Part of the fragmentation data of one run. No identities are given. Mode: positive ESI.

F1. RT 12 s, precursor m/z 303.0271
(88.9459, 7) | (158.9201, 7) | (172.9747, 8) | (182.9587, 13) | (189.9535, 8) | (190.9867, 14) | (196.9871, 7) | (200.9416, 6) | (200.9669, 7) | (204.9290, 6) | (214.9136, 28) | (214.9957, 8) | (216.9489, 31) | (216.9975, 8) | (218.9384, 6) | (218.9763, 14) | (219.9397, 6) | (220.9814, 10) | (232.9210, 31) | (233.0066, 7) | (233.0525, 8) | (234.9636, 18) | (235.9589, 11) | (236.9231, 7) | (242.0007, 6) | (244.9989, 7) | (250.9391, 9) | (252.9230, 7) | (254.9218, 7) | (261.0032, 100) | (261.9505, 10) | (262.0065, 24) | (262.9401, 6) | (263.0017, 18) | (283.9624, 6) | (288.9495, 10)

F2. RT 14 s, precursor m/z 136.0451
(76.0670, 2) | (117.0715, 2) | (118.9159, 1) | (136.0450, 100)

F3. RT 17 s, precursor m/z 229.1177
(114.0628, 1) | (132.0620, 18) | (133.0656, 1) | (142.0833, 1) | (156.0708, 1) | (169.0332, 2) | (229.1174, 100)

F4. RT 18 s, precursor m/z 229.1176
(116.0671, 2) | (132.0622, 14) | (133.0683, 1) | (142.0832, 1) | (169.0343, 2) | (196.0582, 1) | (211.0706, 1) | (212.0653, 1) | (229.1177, 100)

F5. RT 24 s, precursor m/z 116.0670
(98.9819, 4) | (99.0385, 69) | (100.0430, 6) | (116.0674, 100)

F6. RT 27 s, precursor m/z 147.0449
(86.0548, 100) | (87.0386, 13) | (87.0587, 12) | (104.0662, 4) | (119.0144, 10) | (128.0702, 4) | (147.0456, 26)

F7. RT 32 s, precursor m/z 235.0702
(86.0944, 3) | (97.0301, 4) | (106.0440, 3) | (107.0485, 3) | (108.0467, 3) | (122.0560, 19) | (123.0210, 3) | (132.0453, 3) | (134.0572, 8) | (136.0424, 3) | (140.0426, 27) | (141.0266, 62) | (141.0526, 5) | (142.0277, 10) | (144.0435, 3) | (144.1012, 3) | (148.0683, 3) | (161.0710, 3) | (162.0251, 4) | (162.0508, 7) | (163.0424, 3) | (163.0544, 3) | (164.0651, 3) | (167.0627, 3) | (189.1045, 3) | (189.1297, 3) | (190.0497, 12) | (191.0468, 4) | (198.0588, 3) | (207.0714, 4) | (217.0610, 10) | (218.0395, 3) | (219.0462, 4) | (221.0399, 4) | (233.1088, 3) | (235.0726, 100)

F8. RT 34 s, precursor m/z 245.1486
(86.0564, 2) | (86.0915, 36) | (87.0936, 4) | (132.0353, 3) | (132.0623, 100) | (133.0692, 6) | (153.0617, 2) | (174.9959, 2) | (184.0491, 3) | (196.0401, 2) | (214.0546, 3) | (229.0606, 3) | (230.0630, 3) | (245.1506, 63)

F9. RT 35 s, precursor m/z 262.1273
(80.9679, 6) | (84.0392, 7) | (85.0227, 24) | (97.0232, 5) | (98.0274, 9) | (123.0388, 7) | (125.0573, 7) | (130.0367, 4) | (139.0368, 10) | (142.0831, 7) | (144.0602, 5) | (145.0447, 19) | (145.0811, 13) | (147.0766, 14) | (160.0289, 7) | (167.0526, 9) | (172.0439, 18) | (178.0400, 8) | (181.0456, 8) | (186.0773, 12) | (203.0874, 7) | (204.0869, 61) | (209.0856, 6) | (217.0146, 7) | (217.0644, 6) | (217.1178, 6) | (218.1518, 6) | (233.1423, 6) | (244.0340, 6) | (244.0584, 10) | (244.1248, 20) | (245.0286, 6) | (246.1176, 5) | (260.1455, 20) | (262.1283, 100)

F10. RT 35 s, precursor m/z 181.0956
(84.0387, 7) | (88.9467, 4) | (94.0618, 7) | (109.0584, 5) | (125.0656, 5) | (127.0728, 5) | (136.0828, 11) | (139.0303, 5) | (141.9595, 4) | (145.0451, 6) | (145.0848, 9) | (149.0284, 8) | (153.0501, 14) | (153.1013, 5) | (154.1012, 9) | (159.9676, 28) | (162.9707, 5) | (163.0940, 9) | (164.0833, 18) | (181.0969, 100)

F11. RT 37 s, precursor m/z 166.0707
(84.9547, 4) | (94.0634, 3) | (103.0496, 3) | (120.0322, 2) | (120.0782, 3) | (124.0408, 3) | (125.9846, 4) | (131.0457, 3) | (138.9890, 2) | (148.0380, 2) | (149.0434, 15) | (166.0700, 100)

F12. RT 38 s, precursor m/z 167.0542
(110.0313, 3) | (120.0773, 40) | (121.0797, 6) | (131.0453, 1) | (149.0574, 2) | (167.0546, 100)

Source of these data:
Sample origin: Homo sapiens
Instrument: maXis
Clinical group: healthy
Material: urine
Project: DrugMetabolism
Keywords: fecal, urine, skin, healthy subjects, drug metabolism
